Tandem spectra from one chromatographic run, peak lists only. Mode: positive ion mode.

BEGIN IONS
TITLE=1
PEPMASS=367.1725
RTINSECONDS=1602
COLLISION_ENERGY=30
123.042 100
112.869 70
268.128 70
258.770 67
255.084 62
END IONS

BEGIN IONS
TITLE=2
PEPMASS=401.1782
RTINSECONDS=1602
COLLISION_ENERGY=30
59.060 100
361.653 82
388.949 79
60.036 76
END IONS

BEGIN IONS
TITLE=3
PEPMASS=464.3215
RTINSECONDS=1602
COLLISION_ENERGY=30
101.738 100
105.215 86
END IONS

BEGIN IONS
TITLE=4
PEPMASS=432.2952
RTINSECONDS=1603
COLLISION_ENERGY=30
88.112 100
55.995 51
396.325 46
59.060 45
209.908 44
118.056 42
126.044 41
80.066 36
END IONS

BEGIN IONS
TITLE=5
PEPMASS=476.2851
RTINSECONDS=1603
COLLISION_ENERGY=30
59.060 100
178.218 92
88.112 84
103.847 72
END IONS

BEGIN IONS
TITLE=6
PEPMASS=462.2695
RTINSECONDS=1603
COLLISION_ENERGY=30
88.112 100
59.060 36
383.458 36
104.897 31
END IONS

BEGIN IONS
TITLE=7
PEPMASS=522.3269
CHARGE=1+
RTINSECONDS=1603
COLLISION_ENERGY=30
414.049 100
313.370 94
337.119 83
64.411 80
242.646 80
END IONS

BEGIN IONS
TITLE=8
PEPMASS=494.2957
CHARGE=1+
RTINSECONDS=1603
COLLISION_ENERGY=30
326.619 100
309.828 95
223.137 93
86.303 84
END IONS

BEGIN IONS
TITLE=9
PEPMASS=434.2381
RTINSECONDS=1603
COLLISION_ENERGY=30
59.060 100
88.112 79
355.131 60
74.096 54
END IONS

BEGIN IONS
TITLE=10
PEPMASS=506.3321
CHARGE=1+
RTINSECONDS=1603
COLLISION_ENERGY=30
59.060 100
88.112 96
130.918 55
97.065 51
99.865 51
END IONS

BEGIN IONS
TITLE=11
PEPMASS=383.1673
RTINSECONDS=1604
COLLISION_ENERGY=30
253.939 100
194.106 88
363.732 81
249.750 78
210.779 75
END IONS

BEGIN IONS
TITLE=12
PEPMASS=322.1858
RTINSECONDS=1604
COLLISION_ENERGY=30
171.546 100
143.991 96
66.664 94
159.340 79
159.451 77
END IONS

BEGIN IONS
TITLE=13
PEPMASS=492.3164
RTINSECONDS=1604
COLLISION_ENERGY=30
169.085 100
284.332 97
56.407 93
148.516 90
84.569 86
END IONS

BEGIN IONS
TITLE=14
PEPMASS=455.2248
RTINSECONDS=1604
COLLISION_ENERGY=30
59.060 100
129.877 86
238.248 85
108.069 84
END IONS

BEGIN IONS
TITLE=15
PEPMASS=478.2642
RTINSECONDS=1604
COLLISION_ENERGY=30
99.044 100
387.743 73
142.861 70
469.439 70
264.305 65
END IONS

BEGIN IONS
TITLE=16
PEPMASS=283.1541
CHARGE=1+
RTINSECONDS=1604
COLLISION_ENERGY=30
104.992 100
283.150 78
123.080 62
159.998 51
124.008 49
140.175 48
158.926 46
END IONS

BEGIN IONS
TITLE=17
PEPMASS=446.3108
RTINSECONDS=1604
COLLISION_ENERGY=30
88.112 100
59.060 44
127.021 40
196.114 37
END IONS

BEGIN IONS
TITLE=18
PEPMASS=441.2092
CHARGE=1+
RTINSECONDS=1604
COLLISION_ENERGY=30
50.865 100
58.974 90
52.531 86
56.728 83
66.324 82
91.928 81
END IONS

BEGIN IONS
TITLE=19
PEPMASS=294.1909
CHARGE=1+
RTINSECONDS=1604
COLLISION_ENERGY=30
67.972 100
89.238 91
71.583 83
END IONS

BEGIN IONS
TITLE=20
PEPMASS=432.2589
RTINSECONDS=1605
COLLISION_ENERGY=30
88.112 100
59.060 56
203.102 44
79.869 40
73.035 36
END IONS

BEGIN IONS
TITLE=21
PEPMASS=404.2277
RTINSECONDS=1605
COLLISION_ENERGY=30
88.112 100
56.872 46
93.011 43
153.225 42
84.453 39
END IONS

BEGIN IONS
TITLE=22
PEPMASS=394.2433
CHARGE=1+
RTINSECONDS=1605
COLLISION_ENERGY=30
384.035 100
93.034 81
81.902 78
149.864 77
END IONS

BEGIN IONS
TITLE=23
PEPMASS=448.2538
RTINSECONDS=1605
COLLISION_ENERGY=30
88.112 100
85.662 31
239.502 29
97.527 29
397.951 27
134.834 27
END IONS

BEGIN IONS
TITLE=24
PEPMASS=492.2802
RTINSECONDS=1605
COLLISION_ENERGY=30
59.060 100
261.122 84
94.948 66
53.931 64
END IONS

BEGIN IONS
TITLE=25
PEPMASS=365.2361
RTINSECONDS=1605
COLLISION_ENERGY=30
59.060 100
104.992 91
341.020 72
206.894 65
END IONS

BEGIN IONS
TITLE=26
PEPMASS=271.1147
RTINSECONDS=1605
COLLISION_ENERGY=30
75.623 100
143.615 88
97.128 86
97.713 75
END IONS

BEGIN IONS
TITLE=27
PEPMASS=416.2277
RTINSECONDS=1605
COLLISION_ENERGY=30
88.112 100
102.127 86
64.625 68
END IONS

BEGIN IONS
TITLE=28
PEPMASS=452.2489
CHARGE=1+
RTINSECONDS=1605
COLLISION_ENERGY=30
148.249 100
58.526 82
81.687 80
70.982 74
53.509 74
56.405 73
137.533 71
112.333 71
END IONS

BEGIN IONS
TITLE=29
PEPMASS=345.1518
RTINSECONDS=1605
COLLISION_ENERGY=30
104.992 100
59.060 99
88.112 82
208.126 57
END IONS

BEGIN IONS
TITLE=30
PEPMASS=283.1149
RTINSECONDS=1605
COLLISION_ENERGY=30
104.992 100
209.859 95
283.116 95
184.971 88
END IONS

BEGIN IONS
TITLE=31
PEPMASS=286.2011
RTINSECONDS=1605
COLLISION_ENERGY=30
80.350 100
253.181 99
197.306 96
106.716 95
54.984 89
144.154 85
88.845 84
END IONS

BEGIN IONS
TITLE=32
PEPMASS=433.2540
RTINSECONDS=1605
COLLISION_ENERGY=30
59.060 100
262.351 24
122.422 23
303.220 23
148.788 21
END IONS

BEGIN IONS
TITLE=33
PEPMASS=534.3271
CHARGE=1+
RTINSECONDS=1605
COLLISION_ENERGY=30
133.881 100
309.605 94
END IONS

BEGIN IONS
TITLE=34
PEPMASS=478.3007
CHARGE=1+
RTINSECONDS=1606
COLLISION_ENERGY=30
97.065 100
113.061 67
284.902 60
268.731 57
321.901 55
END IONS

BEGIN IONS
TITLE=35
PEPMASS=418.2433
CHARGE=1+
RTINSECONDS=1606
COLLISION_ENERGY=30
88.112 100
97.064 84
350.036 63
207.246 59
74.096 51
END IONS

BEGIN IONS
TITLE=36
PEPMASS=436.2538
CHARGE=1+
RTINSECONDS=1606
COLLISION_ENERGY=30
84.703 100
258.237 86
131.844 80
50.521 80
END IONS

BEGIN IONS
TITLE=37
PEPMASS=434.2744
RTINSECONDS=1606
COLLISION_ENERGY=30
88.112 100
59.061 95
149.884 81
77.976 74
END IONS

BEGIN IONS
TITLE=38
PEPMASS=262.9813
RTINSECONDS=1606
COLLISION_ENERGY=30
104.992 100
102.407 18
70.546 17
END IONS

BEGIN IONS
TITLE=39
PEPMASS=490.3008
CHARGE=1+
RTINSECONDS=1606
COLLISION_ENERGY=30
88.112 100
59.060 65
123.080 56
328.134 51
82.057 51
END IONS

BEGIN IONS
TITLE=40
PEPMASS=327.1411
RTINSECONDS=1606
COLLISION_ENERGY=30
143.769 100
55.378 99
112.310 93
92.034 92
129.646 91
84.858 85
END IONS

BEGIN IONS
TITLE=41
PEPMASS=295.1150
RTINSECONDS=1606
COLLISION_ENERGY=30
295.116 100
123.080 25
255.280 23
130.145 21
97.104 19
END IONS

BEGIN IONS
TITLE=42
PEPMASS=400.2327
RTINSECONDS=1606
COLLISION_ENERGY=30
77.901 100
67.956 99
311.875 95
212.163 90
91.023 88
END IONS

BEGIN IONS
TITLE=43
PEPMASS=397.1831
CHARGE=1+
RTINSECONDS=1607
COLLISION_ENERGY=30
137.057 100
239.941 99
86.741 94
88.323 81
END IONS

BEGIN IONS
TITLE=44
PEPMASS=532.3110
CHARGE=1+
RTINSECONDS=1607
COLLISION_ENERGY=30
192.280 100
211.499 99
238.389 98
191.899 93
304.436 91
156.458 89
65.349 87
END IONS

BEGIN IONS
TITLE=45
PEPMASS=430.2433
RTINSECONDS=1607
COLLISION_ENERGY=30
88.112 100
54.019 44
281.959 42
59.060 40
76.942 40
END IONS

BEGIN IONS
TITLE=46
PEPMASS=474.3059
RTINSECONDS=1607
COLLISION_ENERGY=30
88.112 100
169.784 68
END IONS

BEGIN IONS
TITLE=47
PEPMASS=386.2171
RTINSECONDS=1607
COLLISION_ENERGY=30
88.112 100
374.849 41
350.366 41
249.916 35
END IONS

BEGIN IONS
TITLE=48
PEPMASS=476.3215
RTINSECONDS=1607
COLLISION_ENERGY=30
88.112 100
162.129 97
361.669 88
113.012 87
190.221 85
99.044 80
END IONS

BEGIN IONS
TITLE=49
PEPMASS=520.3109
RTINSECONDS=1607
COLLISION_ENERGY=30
97.065 100
232.130 81
384.120 72
347.992 68
231.085 67
232.227 61
END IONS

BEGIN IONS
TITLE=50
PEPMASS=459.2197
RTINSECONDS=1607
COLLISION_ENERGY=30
59.060 100
115.881 53
281.278 53
123.043 52
END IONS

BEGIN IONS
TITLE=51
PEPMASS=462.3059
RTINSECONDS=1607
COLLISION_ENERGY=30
88.112 100
99.044 89
102.128 66
169.086 63
363.285 54
END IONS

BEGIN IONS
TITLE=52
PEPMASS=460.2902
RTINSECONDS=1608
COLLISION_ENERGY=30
119.086 100
88.112 90
102.128 74
59.060 65
331.869 58
58.042 52
101.060 50
END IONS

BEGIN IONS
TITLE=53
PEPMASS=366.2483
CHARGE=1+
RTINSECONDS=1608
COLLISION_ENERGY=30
224.057 100
366.246 99
289.103 98
240.831 96
END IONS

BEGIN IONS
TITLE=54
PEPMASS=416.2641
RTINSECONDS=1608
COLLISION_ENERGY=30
88.112 100
59.061 53
51.929 46
143.126 41
340.677 41
225.207 40
229.141 38
213.262 37
END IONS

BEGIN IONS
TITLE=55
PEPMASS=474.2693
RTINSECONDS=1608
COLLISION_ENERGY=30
59.060 100
88.112 98
58.075 84
141.073 78
END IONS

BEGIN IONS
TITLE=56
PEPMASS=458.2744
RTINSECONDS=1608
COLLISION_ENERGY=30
337.307 100
134.169 95
88.958 89
78.930 82
END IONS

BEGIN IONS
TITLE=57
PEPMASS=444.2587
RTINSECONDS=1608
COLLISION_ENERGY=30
88.112 100
97.064 60
231.968 59
76.896 53
END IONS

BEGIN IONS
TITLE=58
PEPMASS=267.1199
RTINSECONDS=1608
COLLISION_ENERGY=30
267.121 100
167.188 52
247.124 48
123.080 44
END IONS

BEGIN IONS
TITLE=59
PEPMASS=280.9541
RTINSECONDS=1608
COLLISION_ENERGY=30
104.992 100
61.104 19
98.469 16
57.722 16
73.370 16
END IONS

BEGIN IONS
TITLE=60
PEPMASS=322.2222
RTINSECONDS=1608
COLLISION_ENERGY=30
78.416 100
80.834 97
69.517 95
58.750 93
99.043 92
70.199 89
112.490 85
243.456 83
162.153 83
57.122 81
57.950 79
199.623 78
END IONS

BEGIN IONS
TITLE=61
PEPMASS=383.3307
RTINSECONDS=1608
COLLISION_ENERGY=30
383.329 100
92.063 30
141.433 29
125.423 27
153.353 27
74.540 26
50.799 24
END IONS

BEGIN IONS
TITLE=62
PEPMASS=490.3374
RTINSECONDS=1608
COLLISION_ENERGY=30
59.060 100
88.112 98
192.075 63
97.065 61
223.818 58
147.997 54
90.051 53
213.235 50
END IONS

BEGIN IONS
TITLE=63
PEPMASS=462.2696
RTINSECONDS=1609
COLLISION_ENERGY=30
88.112 100
99.999 47
272.826 47
166.988 46
165.816 44
END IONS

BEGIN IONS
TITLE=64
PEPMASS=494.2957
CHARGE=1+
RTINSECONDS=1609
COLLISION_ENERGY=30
164.776 100
110.804 99
59.061 94
190.118 90
76.482 89
END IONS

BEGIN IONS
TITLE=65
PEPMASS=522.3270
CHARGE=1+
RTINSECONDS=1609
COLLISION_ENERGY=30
76.065 100
57.067 96
182.066 92
101.059 88
END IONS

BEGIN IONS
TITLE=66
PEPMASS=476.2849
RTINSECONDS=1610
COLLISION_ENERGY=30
50.935 100
59.060 97
219.433 94
87.442 93
207.414 90
END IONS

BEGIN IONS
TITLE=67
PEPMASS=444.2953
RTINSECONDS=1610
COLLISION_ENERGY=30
88.112 100
95.816 66
89.169 59
122.189 56
426.566 54
381.990 53
346.594 50
END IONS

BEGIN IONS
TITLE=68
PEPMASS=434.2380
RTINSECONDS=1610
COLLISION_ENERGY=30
88.112 100
59.060 92
186.933 71
60.081 71
225.955 66
88.101 64
END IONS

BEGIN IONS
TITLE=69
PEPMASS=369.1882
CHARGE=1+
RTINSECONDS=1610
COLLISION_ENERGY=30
348.687 100
133.969 98
57.060 89
296.152 87
END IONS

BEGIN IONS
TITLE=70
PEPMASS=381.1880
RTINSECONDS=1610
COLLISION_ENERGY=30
381.190 100
57.509 61
66.309 61
138.534 55
61.441 52
79.139 50
END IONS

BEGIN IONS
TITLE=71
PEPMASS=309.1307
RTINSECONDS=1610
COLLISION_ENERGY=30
121.187 100
309.130 89
54.151 87
218.503 85
110.961 76
68.154 71
END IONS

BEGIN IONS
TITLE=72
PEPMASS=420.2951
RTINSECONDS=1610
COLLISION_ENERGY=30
99.044 100
54.486 78
133.152 78
61.960 68
73.644 66
168.453 61
END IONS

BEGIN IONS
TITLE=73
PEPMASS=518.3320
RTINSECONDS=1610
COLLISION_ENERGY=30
206.976 100
111.617 90
116.754 88
68.265 88
65.293 85
END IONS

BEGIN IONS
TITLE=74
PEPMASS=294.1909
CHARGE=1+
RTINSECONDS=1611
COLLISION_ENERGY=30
59.732 100
139.244 79
168.583 78
189.775 73
172.623 65
END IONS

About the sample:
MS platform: Thermo Orbitrap ID-X Tribrid
Run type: pooled QC
Method: positive mode lipidomics, C18
This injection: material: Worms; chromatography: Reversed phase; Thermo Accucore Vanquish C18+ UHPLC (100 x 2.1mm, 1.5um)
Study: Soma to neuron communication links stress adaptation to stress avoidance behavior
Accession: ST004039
